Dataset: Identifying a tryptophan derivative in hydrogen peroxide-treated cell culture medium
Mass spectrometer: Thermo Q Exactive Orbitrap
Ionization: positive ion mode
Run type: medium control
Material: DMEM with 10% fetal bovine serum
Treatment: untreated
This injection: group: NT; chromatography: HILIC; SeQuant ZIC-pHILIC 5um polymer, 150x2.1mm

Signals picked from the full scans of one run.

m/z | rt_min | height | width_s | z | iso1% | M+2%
341.0444 | 10.51 | 9.9e4 | 14 | - | - | -
97.0288 | 10.51 | 8.5e4 | 11 | - | - | -
417.5538 | 10.51 | 8.3e4 | 14 | - | - | -
495.0612 | 10.51 | 8.3e4 | 16 | - | - | -
660.0619 | 10.51 | 7.9e4 | 12 | - | - | -
557.0515 | 10.51 | 7.7e4 | 12 | - | - | -
723.0505 | 10.51 | 7.3e4 | 15 | - | - | -
366.5476 | 10.51 | 7.2e4 | 14 | - | - | -
288.0855 | 10.51 | 7.2e4 | 9 | - | - | -
656.0677 | 10.51 | 7.0e4 | 6 | - | - | -
821.0684 | 10.51 | 7.0e4 | 9 | - | - | -
392.0500 | 10.51 | 6.4e4 | 14 | - | - | -
230.0459 | 10.51 | 6.0e4 | 14 | - | - | -
713.5636 | 10.51 | 5.1e4 | 11 | - | - | -
73.0346 | 10.51 | 3.8e4 | 9 | - | - | -
499.0554 | 10.54 | 2.9e5 | 14 | - | - | -
448.0496 | 10.54 | 2.7e5 | 17 | - | - | -
283.0490 | 10.54 | 2.1e5 | 18 | - | - | -
302.0698 | 10.54 | 1.0e5 | 8 | - | - | -
420.5493 | 10.54 | 8.2e4 | 12 | - | - | -
94.0454 | 10.54 | 5.6e4 | 9 | - | - | -
603.0648 | 10.54 | 5.4e4 | 8 | - | - | -
90.0611 | 10.54 | 5.1e4 | 17 | - | - | -
721.0533 | 10.57 | 3.5e5 | 16 | - | - | -
550.0617 | 10.57 | 2.6e5 | 16 | - | - | -
393.0491 | 10.57 | 2.5e5 | 19 | - | - | -
501.0523 | 10.57 | 2.4e5 | 14 | - | - | -
442.0581 | 10.57 | 1.6e5 | 17 | - | - | -
395.0462 | 10.57 | 1.4e5 | 19 | - | - | -
874.0712 | 10.57 | 1.4e5 | 12 | 1 | 81 | -
88.0641 | 10.57 | 1.3e5 | 24 | - | - | -
71.0376 | 10.57 | 1.3e5 | 13 | - | - | -
312.5461 | 10.57 | 1.1e5 | 14 | - | - | -
418.5524 | 10.57 | 1.1e5 | 12 | - | - | -
503.0493 | 10.57 | 9.6e4 | 14 | - | - | -
344.0403 | 10.57 | 9.1e4 | 18 | - | - | -
365.5487 | 10.57 | 8.4e4 | 8 | - | - | -
318.0524 | 10.57 | 7.2e4 | 8 | - | - | -
186.9365 | 10.57 | 5.6e4 | 6 | - | - | -
86.0969 | 10.59 | 3.6e5 | 16 | - | - | -
